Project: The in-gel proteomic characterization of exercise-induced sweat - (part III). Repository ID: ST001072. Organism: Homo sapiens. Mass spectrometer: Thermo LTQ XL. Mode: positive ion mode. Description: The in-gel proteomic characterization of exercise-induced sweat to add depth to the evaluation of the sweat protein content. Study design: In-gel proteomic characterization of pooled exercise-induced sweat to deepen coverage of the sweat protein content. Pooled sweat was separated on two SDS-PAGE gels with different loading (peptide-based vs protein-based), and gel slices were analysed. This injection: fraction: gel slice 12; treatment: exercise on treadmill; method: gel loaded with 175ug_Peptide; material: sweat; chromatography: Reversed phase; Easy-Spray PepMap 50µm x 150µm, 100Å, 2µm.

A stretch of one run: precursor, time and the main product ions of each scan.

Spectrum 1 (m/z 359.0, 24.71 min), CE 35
#peak_mz	intensity (%)
341.0	100
340.2	24
342.1	18
322.8	8
358.8	6
315.1	5
270.1	5
339.0	5
324.1	4
265.2	4
312.3	3
269.3	3
175.1	3
327.0	3
318.0	3
314.4	3
305.3	3
227.1	3
313.1	3
356.9	2
243.0	2
271.0	2

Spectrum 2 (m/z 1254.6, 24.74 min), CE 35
#peak_mz	intensity (%)
1236.7	100
1224.6	51
1190.4	30
1233.3	19
1202.7	19
1235.6	18
1192.7	17
1237.8	17
1206.7	16
1219.4	15
1229.5	13
876.3	12
1232.3	12
1205.2	11
1218.5	11
962.6	10
1231.1	10
1080.3	10
1221.4	9
1230.3	9
1162.9	9
1194.6	8

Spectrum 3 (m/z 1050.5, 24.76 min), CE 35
#peak_mz	intensity (%)
1032.6	100
1031.6	29
1020.7	21
984.6	14
1033.7	13
1014.5	12
1013.8	9
1030.1	9
1007.8	9
1002.6	7
876.6	6
1037.5	6
1015.6	6
989.8	5
961.2	5
935.5	5
934.1	5
990.6	5
943.7	4
930.6	4
1003.9	4
988.6	4

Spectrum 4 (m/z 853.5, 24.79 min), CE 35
#peak_mz	intensity (%)
725.4	100
834.8	22
835.6	18
809.1	9
738.8	8
809.8	8
833.2	7
663.4	6
816.9	6
624.4	6
740.0	5
823.7	5
814.5	5
793.5	4
822.7	4
836.6	4
807.8	3
707.6	3
681.6	3
832.1	3
806.8	3
804.0	3

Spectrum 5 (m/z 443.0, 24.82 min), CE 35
#peak_mz	intensity (%)
425.0	100
266.1	39
426.0	38
424.3	29
200.0	18
265.1	12
398.9	11
349.0	11
423.7	10
323.0	9
442.9	8
411.0	7
407.0	7
396.9	7
382.1	6
410.1	6
414.0	6
434.1	6
427.0	6
336.0	5
401.9	5
384.1	5

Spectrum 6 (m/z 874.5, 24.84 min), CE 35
#peak_mz	intensity (%)
856.6	100
856.0	54
674.5	53
575.4	43
857.5	41
348.3	40
461.3	35
759.8	34
855.2	27
711.5	26
558.4	26
844.7	18
760.9	15
624.4	13
693.3	13
838.6	13
830.1	13
839.6	13
737.9	12
837.8	12
525.2	10
864.9	10

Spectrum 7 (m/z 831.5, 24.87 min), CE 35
#peak_mz	intensity (%)
813.6	100
812.9	48
532.4	40
716.8	26
631.6	25
703.5	16
362.2	16
685.4	16
649.4	10
811.9	10
794.9	9
815.7	9
566.3	8
717.9	8
795.7	7
801.6	7
814.5	7
810.7	7
771.9	6
667.5	6
800.1	6
784.7	5

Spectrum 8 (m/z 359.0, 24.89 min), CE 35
#peak_mz	intensity (%)
341.0	100
340.3	32
342.1	16
358.9	10
323.0	9
315.8	5
314.9	4
317.8	4
338.7	3
324.0	3
264.3	3
270.1	3
349.3	3
313.0	3
314.1	3
302.3	3
215.2	3
331.3	3
311.2	3
158.1	2
244.2	2
325.1	2

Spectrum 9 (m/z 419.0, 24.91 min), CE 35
#peak_mz	intensity (%)
401.0	100
400.2	33
324.8	15
402.0	14
403.0	9
390.2	9
382.9	8
375.2	8
304.9	7
399.0	6
391.2	6
418.9	6
331.0	5
344.8	5
377.9	5
330.0	5
389.1	4
373.2	4
388.1	4
360.2	3
366.7	3
347.4	3

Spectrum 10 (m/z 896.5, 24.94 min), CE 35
#peak_mz	intensity (%)
768.5	100
878.4	25
781.9	9
877.3	9
750.5	6
866.3	5
879.3	5
860.3	5
876.1	5
848.6	5
852.0	5
859.2	4
681.4	4
802.1	3
850.9	3
836.4	3
874.3	3
759.9	3
842.6	3
791.6	3
867.6	2
722.4	2

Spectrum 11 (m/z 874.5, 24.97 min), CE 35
#peak_mz	intensity (%)
856.6	100
855.8	39
575.4	33
348.2	27
674.4	25
759.7	23
857.6	20
461.3	18
760.7	14
827.6	11
838.3	10
558.4	10
837.4	9
710.6	9
641.4	9
854.8	9
711.4	8
839.1	7
540.3	7
693.5	7
814.4	7
657.2	6

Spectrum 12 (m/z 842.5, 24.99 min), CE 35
#peak_mz	intensity (%)
824.1	100
824.7	100
798.5	89
823.4	50
436.1	49
825.5	38
806.5	35
812.4	33
728.7	28
535.3	28
727.6	28
805.7	21
795.9	19
454.2	19
553.2	16
832.0	16
337.2	13
353.2	12
571.4	12
782.1	12
821.9	12
281.9	12

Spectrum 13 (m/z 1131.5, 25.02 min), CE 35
#peak_mz	intensity (%)
1113.6	100
1112.7	62
1110.5	47
1101.5	40
1040.6	25
1114.6	16
1108.7	15
1016.5	14
1087.0	14
1083.5	11
1095.4	9
974.4	9
1072.0	9
1053.5	9
1087.8	9
1103.1	8
1084.8	8
1058.2	8
514.7	8
856.6	8
513.5	8
1099.5	7

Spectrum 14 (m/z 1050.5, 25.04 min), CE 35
#peak_mz	intensity (%)
1032.6	100
1031.9	51
1014.6	35
1020.7	25
1033.5	20
936.3	15
1025.1	14
1020.0	13
1013.6	11
1008.4	10
1007.6	10
1002.7	10
990.8	9
1027.1	9
528.2	6
964.4	6
876.7	6
887.7	6
988.5	6
984.9	5
1004.4	5
955.7	5

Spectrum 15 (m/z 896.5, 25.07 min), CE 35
#peak_mz	intensity (%)
768.5	100
852.4	43
878.5	42
851.3	35
877.6	21
792.5	15
791.4	13
750.5	9
781.9	8
834.5	6
876.5	6
681.4	6
875.5	6
879.5	6
866.0	5
859.6	5
858.0	5
836.5	5
849.4	4
848.3	4
866.7	4
782.9	4

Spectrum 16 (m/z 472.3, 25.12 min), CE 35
#peak_mz	intensity (%)
255.0	100
454.3	68
272.2	39
175.0	19
442.3	19
455.4	13
212.1	12
453.4	10
463.0	10
436.1	8
158.1	8
378.9	7
430.8	7
280.2	6
428.2	5
440.1	5
437.2	5
410.1	5
140.1	5
427.5	4
426.2	4
400.0	4

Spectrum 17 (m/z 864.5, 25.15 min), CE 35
#peak_mz	intensity (%)
846.5	100
708.4	61
804.6	35
820.5	27
834.5	8
802.6	7
803.8	6
847.6	6
690.4	5
664.5	5
828.6	5
827.9	4
410.3	3
844.7	3
805.7	3
760.4	2
749.8	2
611.5	2
822.8	2
833.1	2
829.5	2
786.5	1

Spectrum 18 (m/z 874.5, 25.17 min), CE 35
#peak_mz	intensity (%)
856.4	100
844.6	88
844.0	54
855.7	51
461.5	25
575.4	25
857.6	24
814.6	23
674.4	23
784.3	21
759.6	20
855.0	19
348.2	18
853.9	17
838.5	14
724.1	10
693.5	9
837.7	9
829.2	9
839.7	9
827.1	8
827.9	8

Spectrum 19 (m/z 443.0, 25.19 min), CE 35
#peak_mz	intensity (%)
425.0	100
266.1	52
424.0	47
426.1	34
412.7	27
434.8	24
434.0	22
413.8	21
421.8	15
433.2	14
200.1	14
349.0	12
414.8	12
399.1	11
255.2	11
428.2	11
422.9	11
265.1	10
406.4	10
405.1	9
415.7	9
397.6	8

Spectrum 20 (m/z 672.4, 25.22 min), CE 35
#peak_mz	intensity (%)
628.5	100
654.5	55
255.1	36
653.8	20
655.5	19
662.5	12
642.3	12
637.2	10
272.1	9
636.1	9
653.1	9
557.9	9
610.4	7
577.8	7
625.6	6
593.4	6
472.3	5
629.6	5
656.9	5
559.3	5
270.3	5
385.3	5

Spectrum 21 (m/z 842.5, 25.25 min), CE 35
#peak_mz	intensity (%)
824.6	100
798.5	81
436.2	53
535.2	28
812.6	26
553.2	24
454.2	21
825.6	19
272.1	17
823.9	15
255.2	15
571.4	15
472.3	13
353.1	9
780.5	9
508.3	8
385.3	7
672.4	7
422.3	7
254.1	7
368.2	7
807.5	6

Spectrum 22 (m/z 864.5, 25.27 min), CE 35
#peak_mz	intensity (%)
846.6	100
708.4	82
804.5	52
820.5	36
846.0	24
847.6	10
802.6	9
834.5	7
803.7	7
664.6	7
828.5	6
690.5	5
760.6	4
786.3	3
410.3	3
805.5	3
822.5	3
749.9	3
816.6	2
844.6	2
833.4	1
676.4	1

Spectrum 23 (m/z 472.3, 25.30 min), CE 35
#peak_mz	intensity (%)
255.1	100
454.2	50
272.2	38
442.3	25
175.1	19
254.4	17
212.1	14
455.3	14
158.1	11
463.0	10
436.2	10
140.0	8
453.2	7
456.9	6
280.2	5
393.4	5
230.1	4
437.4	4
378.9	4
426.3	3
463.8	3
385.2	3

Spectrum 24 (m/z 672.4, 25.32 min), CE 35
#peak_mz	intensity (%)
628.4	100
654.2	92
255.2	33
655.5	23
272.1	18
558.0	17
637.4	15
642.3	12
663.0	11
653.3	11
636.2	11
661.9	10
270.0	9
593.4	8
652.3	8
650.0	7
472.3	6
610.5	6
663.8	6
368.2	5
611.4	5
625.7	4

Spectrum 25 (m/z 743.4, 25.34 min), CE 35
#peak_mz	intensity (%)
725.4	100
699.5	31
724.3	15
255.2	13
726.4	13
628.8	11
713.5	10
436.1	10
320.1	10
272.2	9
337.2	9
706.9	8
454.1	7
472.4	6
698.7	5
722.9	5
708.4	5
664.7	5
696.7	4
254.3	4
733.9	4
571.5	3

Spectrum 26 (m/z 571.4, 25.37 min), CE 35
#peak_mz	intensity (%)
553.6	100
552.9	93
255.1	73
561.8	34
541.4	30
552.3	24
368.2	21
272.3	21
548.8	21
554.5	20
535.4	20
562.8	17
457.1	13
534.5	12
526.1	12
556.0	10
560.9	9
527.1	9
477.1	8
549.8	8
544.2	8
478.0	8

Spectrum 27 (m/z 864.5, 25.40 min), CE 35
#peak_mz	intensity (%)
846.5	100
708.5	62
804.6	40
820.5	29
802.5	8
847.5	7
803.7	6
834.6	6
828.6	5
664.5	4
690.5	4
410.4	3
760.5	3
844.9	3
822.5	2
786.5	2
816.7	2
827.8	2
749.8	2
593.5	2
833.6	2
750.7	1

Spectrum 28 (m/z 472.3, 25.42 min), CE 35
#peak_mz	intensity (%)
255.0	100
272.2	44
454.3	41
442.3	22
455.2	18
175.0	17
453.6	13
158.1	11
212.1	11
462.9	10
436.0	8
140.1	7
463.9	7
280.1	5
378.9	4
437.1	4
385.4	4
449.5	4
377.9	3
324.1	3
430.3	3
428.2	3

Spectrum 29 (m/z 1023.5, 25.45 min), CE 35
#peak_mz	intensity (%)
686.4	100
849.6	23
1005.5	20
733.4	16
1006.6	13
669.5	11
715.3	8
891.5	8
873.2	8
697.4	7
834.4	7
685.8	6
668.7	6
1004.5	5
396.2	5
855.3	5
628.3	4
798.4	4
987.4	4
816.6	3
848.9	3
988.4	3

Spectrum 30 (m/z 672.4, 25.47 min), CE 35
#peak_mz	intensity (%)
628.4	100
654.2	100
255.2	26
655.4	23
663.0	16
636.4	15
557.8	15
272.1	11
641.9	10
637.3	8
270.1	7
368.2	7
629.3	7
625.8	7
578.8	6
385.2	6
663.7	6
626.9	6
577.7	6
640.1	6
212.2	5
610.7	5

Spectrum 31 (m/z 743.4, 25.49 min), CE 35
#peak_mz	intensity (%)
725.5	100
699.5	62
724.8	57
255.2	28
628.9	26
726.4	26
337.1	19
320.1	19
272.2	15
713.7	14
707.5	11
436.2	11
472.4	11
712.9	11
454.1	10
629.8	9
723.5	8
685.0	7
698.8	7
571.6	6
608.7	6
696.8	6

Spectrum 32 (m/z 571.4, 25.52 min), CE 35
#peak_mz	intensity (%)
553.5	100
552.9	88
255.1	71
554.3	45
535.2	27
456.9	25
561.9	22
552.1	22
476.9	19
549.0	18
272.3	17
541.4	14
368.3	12
551.0	12
477.9	11
212.1	11
354.1	11
528.1	10
532.9	10
555.9	9
540.8	9
561.1	9

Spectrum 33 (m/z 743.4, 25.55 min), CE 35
#peak_mz	intensity (%)
725.5	100
699.4	47
724.9	34
255.2	23
726.4	18
320.3	12
707.6	11
628.8	11
436.1	10
337.0	10
713.4	9
706.7	9
272.1	9
385.3	8
683.6	7
696.9	7
454.2	7
472.4	7
341.2	7
681.4	7
724.0	7
697.9	6

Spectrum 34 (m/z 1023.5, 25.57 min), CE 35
#peak_mz	intensity (%)
686.4	100
849.4	28
1005.4	19
1006.5	15
733.3	13
669.5	12
715.3	8
873.4	7
891.4	7
697.3	6
816.5	6
834.4	5
668.6	5
798.3	5
987.1	5
988.6	4
855.5	4
1003.5	3
620.2	3
628.4	3
908.9	3
479.2	3

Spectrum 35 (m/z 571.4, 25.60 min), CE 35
#peak_mz	intensity (%)
553.6	100
552.8	68
255.2	51
535.1	25
554.5	14
541.4	13
456.9	13
272.3	12
478.0	12
526.8	11
561.6	11
368.4	9
562.4	9
476.9	8
525.5	8
536.3	8
457.9	7
212.2	7
354.3	7
540.2	6
499.3	6
555.8	6

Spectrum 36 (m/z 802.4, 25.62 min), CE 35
#peak_mz	intensity (%)
634.3	100
515.3	96
784.4	92
783.6	70
670.4	57
652.5	56
521.3	41
539.3	41
785.3	40
766.4	29
687.9	24
602.5	24
765.6	21
651.8	17
767.3	16
557.4	16
755.6	16
584.3	12
707.9	12
757.5	11
775.4	11
774.3	11

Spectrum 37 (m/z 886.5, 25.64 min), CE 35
#peak_mz	intensity (%)
842.5	100
867.6	34
868.5	13
850.3	9
772.0	7
826.6	6
855.4	5
866.2	5
856.4	5
824.5	5
849.2	4
812.7	3
825.5	3
513.4	3
772.9	3
795.4	3
793.0	3
823.6	3
839.9	3
869.5	2
796.3	2
870.4	2

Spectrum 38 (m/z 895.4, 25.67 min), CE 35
#peak_mz	intensity (%)
851.4	100
791.4	51
877.4	30
876.6	26
850.7	19
875.8	11
835.6	10
780.7	10
834.9	8
858.7	7
864.3	6
777.4	6
821.4	6
878.5	5
761.4	5
873.6	5
833.5	5
807.6	4
758.9	4
865.3	4
806.8	4
855.7	3

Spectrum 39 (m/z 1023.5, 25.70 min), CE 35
#peak_mz	intensity (%)
686.4	100
849.6	32
1005.5	23
1006.5	19
1004.7	15
669.3	14
733.5	13
873.5	11
715.3	10
891.4	8
816.4	7
834.5	7
987.3	6
855.3	6
697.3	6
988.5	6
620.5	4
698.4	4
1010.5	3
396.2	3
716.4	3
798.4	3

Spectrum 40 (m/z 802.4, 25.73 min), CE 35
#peak_mz	intensity (%)
634.3	100
515.3	78
784.6	69
783.9	63
652.4	60
670.2	48
521.1	38
539.2	36
602.4	36
785.5	36
688.0	24
767.3	17
766.5	16
742.7	15
765.7	15
651.8	14
771.4	14
755.7	13
616.6	13
689.0	12
635.4	12
707.5	11

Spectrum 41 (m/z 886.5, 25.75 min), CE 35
#peak_mz	intensity (%)
842.5	100
868.4	25
867.1	15
867.8	11
856.4	10
850.3	8
841.4	8
826.4	7
855.4	6
771.7	6
812.5	6
825.3	5
824.5	5
513.3	3
849.5	3
796.2	3
762.3	3
823.6	3
869.2	3
793.2	3
806.7	2
795.1	2

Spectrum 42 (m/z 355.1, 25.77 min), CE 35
#peak_mz	intensity (%)
267.0	100
337.0	38
284.9	15
311.2	14
336.3	13
338.0	7
339.1	6
355.0	5
334.9	4
345.7	4
326.3	4
269.1	3
270.1	3
314.0	3
283.8	3
260.8	3
310.5	3
327.1	2
325.2	2
295.2	2
239.9	2
308.5	2

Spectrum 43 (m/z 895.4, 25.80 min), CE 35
#peak_mz	intensity (%)
851.4	100
852.4	99
768.4	70
877.8	46
791.3	37
792.4	31
878.6	26
834.4	14
866.6	11
835.4	9
860.5	9
781.7	9
859.9	9
821.3	7
836.2	7
833.1	6
865.8	6
822.4	6
879.5	5
808.0	5
849.8	4
777.4	4

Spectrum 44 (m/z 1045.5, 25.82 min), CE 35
#peak_mz	intensity (%)
1028.4	100
1027.6	18
1026.6	8
1001.5	6
1015.6	5
931.6	4
930.7	3
985.4	3
1010.6	2
990.9	2
1024.3	2
1017.8	2
1016.6	2
956.2	2
1014.6	2
983.4	2
758.5	2
1009.5	2
913.3	2
1013.7	2
452.3	2
1030.1	2

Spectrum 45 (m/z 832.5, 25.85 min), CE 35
#peak_mz	intensity (%)
814.5	100
813.6	79
815.5	28
802.5	27
532.3	27
703.4	20
717.9	19
631.5	15
812.2	13
362.2	13
767.0	11
801.5	11
796.0	11
533.4	9
820.4	9
704.4	9
509.3	9
452.1	8
779.7	8
805.9	8
438.2	8
795.2	8

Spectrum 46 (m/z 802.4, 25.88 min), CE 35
#peak_mz	intensity (%)
784.5	100
634.3	85
652.4	84
515.4	61
783.5	60
670.3	45
521.2	38
687.7	33
785.5	24
602.3	23
766.4	22
539.2	21
765.6	18
771.5	12
755.9	12
742.1	11
452.3	10
782.0	10
616.4	9
757.0	8
688.7	8
557.5	8

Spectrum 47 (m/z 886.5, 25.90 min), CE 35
#peak_mz	intensity (%)
842.6	100
868.3	27
867.4	19
513.3	11
849.6	10
826.4	7
841.5	7
866.2	7
772.0	7
856.4	6
850.5	5
824.7	5
763.3	4
796.6	4
837.5	4
812.5	3
811.1	3
771.4	3
825.6	3
744.7	3
869.2	2
847.5	2

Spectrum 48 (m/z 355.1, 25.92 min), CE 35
#peak_mz	intensity (%)
267.1	100
337.0	44
311.1	16
284.9	13
336.3	12
338.1	9
354.8	5
270.2	5
339.1	4
314.0	3
318.9	3
326.4	3
334.8	3
327.2	3
269.1	2
325.5	2
312.9	2
241.1	2
345.7	2
283.2	2
297.2	2
312.1	2

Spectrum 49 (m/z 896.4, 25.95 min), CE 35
#peak_mz	intensity (%)
851.4	100
852.4	95
768.6	53
878.6	35
791.5	33
877.8	32
792.4	27
836.4	13
877.0	12
866.1	10
834.4	8
782.0	7
835.5	7
833.3	7
860.4	7
820.8	5
777.3	5
859.4	5
847.8	5
849.5	5
807.6	5
866.7	4

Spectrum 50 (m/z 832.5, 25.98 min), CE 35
#peak_mz	intensity (%)
814.5	100
813.6	73
802.5	24
717.7	23
532.4	22
703.6	20
815.5	19
362.2	14
704.5	12
685.4	12
788.6	11
631.3	11
811.9	10
797.5	9
695.9	9
785.7	8
796.6	8
509.1	8
718.6	8
795.7	7
667.4	7
452.3	7

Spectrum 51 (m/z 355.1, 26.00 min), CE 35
#peak_mz	intensity (%)
267.1	100
337.0	60
311.1	16
338.1	11
285.1	9
336.2	8
354.8	7
327.0	5
339.1	5
335.0	4
312.0	4
265.9	4
314.0	4
260.9	4
284.5	4
325.1	3
269.2	3
318.9	3
241.2	3
310.2	3
254.1	2
270.2	2

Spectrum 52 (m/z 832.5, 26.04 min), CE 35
#peak_mz	intensity (%)
814.5	100
813.7	69
815.5	31
532.3	26
717.8	25
802.7	23
795.8	19
797.0	17
631.6	16
704.4	14
685.4	13
772.0	13
801.8	12
362.2	12
703.5	11
667.2	11
788.4	10
533.4	10
813.0	9
787.1	9
696.7	9
812.1	9

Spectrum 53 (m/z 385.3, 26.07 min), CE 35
#peak_mz	intensity (%)
367.1	100
349.2	59
175.1	49
368.0	34
366.5	23
290.9	10
332.4	9
341.1	7
323.2	7
322.0	6
365.0	5
271.1	5
350.2	5
313.2	5
356.9	4
299.2	4
343.9	4
282.1	4
158.1	3
338.6	3
355.1	3
130.1	3

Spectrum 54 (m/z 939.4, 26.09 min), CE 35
#peak_mz	intensity (%)
921.6	100
920.9	77
902.9	66
922.5	48
718.3	29
446.4	27
845.5	23
824.7	22
691.1	19
892.8	18
924.7	18
589.4	17
736.3	16
886.3	16
738.5	16
719.3	15
903.6	15
879.4	14
909.0	13
315.2	12
575.3	12
494.3	12

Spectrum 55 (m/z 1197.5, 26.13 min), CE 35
#peak_mz	intensity (%)
1179.5	100
939.5	11
1178.8	7
734.0	6
1180.7	6
976.4	6
1161.8	5
605.3	4
1173.1	4
848.3	4
830.4	4
560.2	4
446.3	3
717.3	3
718.4	3
1068.5	3
977.4	3
993.9	3
588.2	3
716.4	3
575.4	2
828.4	2

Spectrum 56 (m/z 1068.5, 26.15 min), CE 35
#peak_mz	intensity (%)
1050.5	100
1049.7	32
1023.3	19
446.2	9
605.1	8
1032.5	8
1024.4	7
1047.3	7
852.6	7
476.0	7
953.8	6
1005.7	6
738.4	5
911.8	5
830.5	5
939.4	5
1038.6	5
1037.7	5
847.5	5
718.3	4
1054.7	4
588.3	4

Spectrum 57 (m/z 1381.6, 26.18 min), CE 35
#peak_mz	intensity (%)
1363.6	100
918.4	62
1284.3	56
939.5	50
772.3	48
919.4	48
1178.5	46
1160.2	44
936.4	40
1032.0	38
560.9	35
1346.5	35
754.3	35
1364.6	34
1068.5	33
790.3	31
605.3	30
1065.5	30
575.4	30
738.5	30
1329.7	28
1336.4	27

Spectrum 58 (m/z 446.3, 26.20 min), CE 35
#peak_mz	intensity (%)
428.1	100
204.1	52
427.4	30
428.9	28
431.0	21
409.7	13
367.0	13
402.1	11
403.0	11
437.0	9
411.1	9
410.4	9
425.9	8
405.1	8
315.2	7
186.2	7
351.8	7
401.2	7
333.2	6
416.0	6
386.7	6
423.6	5

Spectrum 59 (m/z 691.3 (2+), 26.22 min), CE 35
#peak_mz	intensity (%)
672.8	100
673.6	59
1068.6	33
654.9	30
576.7	29
682.0	20
939.4	18
644.8	18
596.8	17
1197.5	16
1178.5	14
646.9	14
575.3	14
670.8	13
590.4	12
671.9	11
656.0	11
333.3	11
852.6	11
674.5	10
597.9	10
663.0	10

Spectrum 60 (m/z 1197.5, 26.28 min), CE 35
#peak_mz	intensity (%)
1179.4	100
1161.5	12
939.5	11
976.4	9
1180.4	9
605.2	7
994.3	6
888.7	5
717.3	5
734.3	5
977.2	4
847.2	4
1162.6	4
848.2	4
446.4	4
1176.3	4
477.0	4
1169.8	3
587.7	3
736.3	3
716.1	3
575.2	3

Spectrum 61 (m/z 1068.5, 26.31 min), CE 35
#peak_mz	intensity (%)
1050.5	100
1023.5	24
1049.4	16
1024.6	12
1037.9	8
848.5	7
1032.5	7
605.1	6
953.4	5
911.6	5
847.4	5
1031.8	5
446.3	5
1031.1	5
852.4	5
912.6	5
1022.2	4
588.4	4
1005.4	4
718.4	4
830.2	4
939.4	3

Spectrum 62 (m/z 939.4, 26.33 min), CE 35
#peak_mz	intensity (%)
920.9	100
921.8	26
738.4	18
824.7	17
446.3	15
701.5	15
718.3	15
902.8	13
903.6	10
775.4	10
909.0	10
865.4	9
607.3	9
915.9	8
919.5	8
719.3	8
922.6	7
848.8	7
735.9	7
589.3	7
526.3	7
494.2	7

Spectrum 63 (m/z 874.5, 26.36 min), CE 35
#peak_mz	intensity (%)
856.0	100
844.4	62
856.9	37
814.2	26
575.4	22
837.5	18
674.6	14
760.1	13
461.1	13
843.4	12
711.6	12
802.0	11
827.6	10
830.4	10
759.4	10
784.4	10
853.9	10
838.3	10
854.7	10
348.3	9
821.5	9
820.2	9
